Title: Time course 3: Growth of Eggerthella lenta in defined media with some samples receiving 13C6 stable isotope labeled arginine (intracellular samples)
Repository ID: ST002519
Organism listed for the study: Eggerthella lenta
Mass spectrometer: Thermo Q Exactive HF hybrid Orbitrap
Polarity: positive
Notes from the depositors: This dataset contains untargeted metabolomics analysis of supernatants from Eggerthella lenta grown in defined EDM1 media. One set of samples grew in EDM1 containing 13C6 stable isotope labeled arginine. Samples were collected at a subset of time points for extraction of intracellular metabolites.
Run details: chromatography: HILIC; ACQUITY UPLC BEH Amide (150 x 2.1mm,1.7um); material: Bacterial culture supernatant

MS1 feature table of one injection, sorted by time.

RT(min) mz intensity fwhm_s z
8.83 153.066 2.6e4 8 -
8.84 158.961 3.7e4 5 -
8.84 220.170 3.5e4 4 -
8.85 120.066 2.5e5 10 -
8.85 70.065 2.1e5 7 -
8.85 88.076 1.6e5 5 -
8.85 214.122 8.6e4 5 -
8.85 214.053 6.1e4 5 -
8.85 139.050 5.2e4 3 -
8.85 214.156 4.1e4 8 -
8.85 471.797 3.4e4 9 -
8.85 420.319 3.1e4 5 -
8.85 225.206 2.7e4 5 -
8.85 170.129 2.3e4 13 -
8.86 198.177 2.5e5 17 -
8.86 156.102 2.7e4 25 -
8.86 145.105 2.3e4 8 -
8.87 158.020 5.4e4 16 -
8.87 196.152 4.9e4 5 -
8.87 186.957 3.7e4 23 -
8.88 82.945 2.3e4 35 -
8.90 114.066 2.5e5 15 -
8.90 288.197 2.9e4 14 -
8.90 208.170 2.8e4 6 -
8.90 75.055 2.6e4 25 -
8.90 134.106 2.5e4 26 -
8.90 139.087 2.5e4 7 -
8.90 91.042 2.4e4 15 -
8.91 120.066 2.6e5 21 1
8.91 130.086 2.0e5 48 -
8.91 215.104 1.2e5 9 -
8.91 132.108 6.3e4 8 -
8.91 159.026 4.9e4 8 -
8.91 194.158 3.4e4 8 -
8.92 61.040 2.7e5 10 -
8.92 140.996 8.4e4 77 -
8.92 106.050 6.1e4 9 -
8.92 198.196 5.9e4 6 -
8.92 139.050 4.9e4 8 -
8.92 100.078 3.6e4 34 -
8.92 118.123 2.5e4 6 -
8.92 123.055 2.5e4 17 -
8.93 105.045 1.9e5 33 -
8.93 196.180 1.8e5 16 -
8.93 132.105 7.0e4 6 -
8.93 584.358 3.6e4 15 2
8.93 118.070 3.5e4 6 -
8.93 304.894 2.6e4 7 -
8.93 208.181 2.5e4 8 -
8.93 86.098 2.5e4 24 -
8.94 144.081 2.8e4 8 -
8.94 195.399 2.4e4 8 -
8.95 119.086 7.4e4 4 -
8.95 196.120 7.0e4 9 -
8.95 521.773 6.9e4 26 -
8.95 196.146 2.7e4 4 -
8.97 92.037 1.0e5 8 -
8.97 73.089 3.0e4 6 -
8.98 216.081 1.3e5 5 -
8.98 196.151 5.6e4 12 -
8.98 227.220 4.0e4 6 -
8.98 210.185 3.4e4 10 -
8.98 179.064 3.2e4 37 -
8.98 134.106 3.1e4 5 -
8.98 140.082 2.4e4 6 -
8.99 120.104 2.3e5 24 -
8.99 214.144 2.1e5 3 -
8.99 231.111 1.5e5 13 -
8.99 104.071 1.3e5 28 -
8.99 214.211 5.7e4 17 -
8.99 159.027 5.4e4 10 -
8.99 213.971 4.7e4 4 -
8.99 78.042 4.5e4 5 -
8.99 228.232 4.2e4 11 -
8.99 606.371 3.4e4 35 -
8.99 196.943 3.2e4 13 -
8.99 208.170 3.0e4 4 -
9.00 102.128 1.2e5 80 -
9.00 196.156 9.3e4 44 -
9.00 218.153 4.5e4 24 -
9.00 155.118 3.1e4 5 -
9.00 133.099 2.4e4 7 -
9.01 119.086 6.7e4 6 -
9.01 195.123 4.5e4 14 -
9.01 200.074 4.5e4 19 -
9.01 140.962 2.2e4 20 -
9.02 106.050 5.0e4 5 -
9.02 216.923 3.2e4 13 -
9.02 538.801 2.7e4 10 -
9.03 196.180 1.8e5 9 -
9.03 215.105 1.1e5 5 -
9.03 214.123 1.0e5 8 -
9.03 214.053 6.8e4 7 -
9.03 158.036 5.4e4 3 -
9.03 198.134 2.7e4 15 -
9.04 215.077 4.2e4 21 -
9.04 214.043 4.2e4 5 -
9.04 73.089 3.2e4 8 -
9.04 182.962 2.7e4 9 -
9.05 214.067 2.5e5 14 -
9.05 214.028 1.5e5 10 -
9.05 90.977 1.5e5 29 -
9.05 231.103 7.4e4 30 -
9.05 196.219 7.2e4 22 -
9.05 216.073 4.8e4 10 -
9.05 87.044 3.0e4 43 -
9.05 198.236 2.9e4 15 -
9.06 214.035 2.7e5 6 -
9.06 198.174 5.2e4 6 -
9.06 540.833 2.6e4 7 -
9.07 214.114 1.5e5 8 -
9.07 214.048 5.3e4 7 -
9.07 313.882 3.5e4 8 -
9.07 214.311 3.2e4 9 -
9.07 182.154 2.8e4 12 -
9.07 154.123 2.6e4 14 -
9.08 198.196 6.6e4 8 -
9.08 214.126 5.7e4 20 -
9.08 139.050 4.5e4 5 -
9.09 87.092 1.4e5 8 -
9.09 184.134 2.7e4 21 -
9.09 171.077 2.2e4 6 -
9.11 119.086 6.4e4 3 -
9.11 214.040 6.4e4 8 -
9.11 140.997 2.5e4 5 -
9.11 157.170 2.3e4 6 -
9.11 628.384 2.2e4 8 -
9.12 70.065 2.1e5 5 -
9.12 161.970 3.3e4 24 -
9.12 88.022 3.2e4 32 -
9.13 214.057 7.8e4 5 -
9.13 214.136 4.7e4 6 -
9.13 218.084 3.4e4 21 -
9.13 146.060 2.4e4 8 -
9.14 200.074 5.2e4 12 -
9.14 159.026 4.5e4 8 -
9.14 536.166 2.7e4 16 -
9.14 104.107 2.2e4 20 -
9.15 150.058 2.2e5 244 -
9.15 192.102 7.2e4 16 -
9.15 139.050 5.5e4 3 -
9.15 196.118 5.4e4 16 -
9.15 118.088 4.3e4 20 -
9.15 128.118 3.7e4 50 -
9.15 288.196 3.3e4 4 -
9.15 73.089 3.0e4 11 -
9.15 225.205 2.9e4 7 -
9.15 167.013 2.9e4 4 -
9.15 196.948 2.6e4 4 -
9.16 102.128 1.1e5 70 -
9.16 125.071 9.4e4 118 -
9.16 197.168 9.1e4 7 -
9.16 130.159 6.2e4 45 -
9.16 106.050 5.9e4 8 -
9.16 213.967 4.0e4 17 -
9.16 228.232 3.8e4 10 -
9.16 199.975 3.0e4 6 -
9.16 161.026 2.6e4 39 -
9.17 120.103 2.3e5 8 -
9.17 87.092 1.7e5 3 -
9.17 215.104 1.0e5 10 -
9.17 119.086 7.2e4 6 -
9.17 132.104 6.9e4 6 -
9.17 214.052 6.2e4 3 -
9.17 146.097 2.6e4 9 -
9.17 144.081 2.6e4 4 -
9.17 388.342 2.2e4 8 -
9.18 206.067 4.8e4 84 -
9.18 78.042 4.7e4 6 -
9.19 125.006 2.3e4 5 -
9.20 97.969 3.3e4 54 -
9.21 214.143 2.0e5 8 -
9.21 113.964 2.6e4 23 -
9.21 420.319 2.4e4 5 -
9.22 106.050 4.9e4 8 -
9.23 196.179 1.6e5 13 -
9.23 214.977 9.7e4 18 -
9.23 213.208 9.5e4 17 -
9.23 214.312 3.3e4 6 -
9.23 157.134 2.3e4 15 -
9.24 120.103 2.2e5 6 -
9.24 88.076 2.1e5 33 -
9.24 196.180 1.8e5 12 -
9.24 198.196 7.4e4 16 -
9.24 77.037 6.1e4 3 -
9.24 218.153 4.9e4 8 -
9.24 132.108 4.7e4 16 -
9.24 171.077 3.6e4 19 -
9.24 174.113 3.2e4 5 -
9.24 188.107 3.0e4 9 -
9.24 167.013 2.4e4 9 -
9.25 214.112 2.5e5 12 -
9.25 74.060 1.6e5 23 -
9.25 81.033 2.7e4 23 -
9.25 69.045 2.4e4 12 -
9.27 196.221 7.0e4 9 -
9.27 587.740 3.1e4 4 -
9.28 70.065 2.2e5 11 -
9.28 119.086 6.7e4 10 -
9.28 218.153 4.3e4 10 -
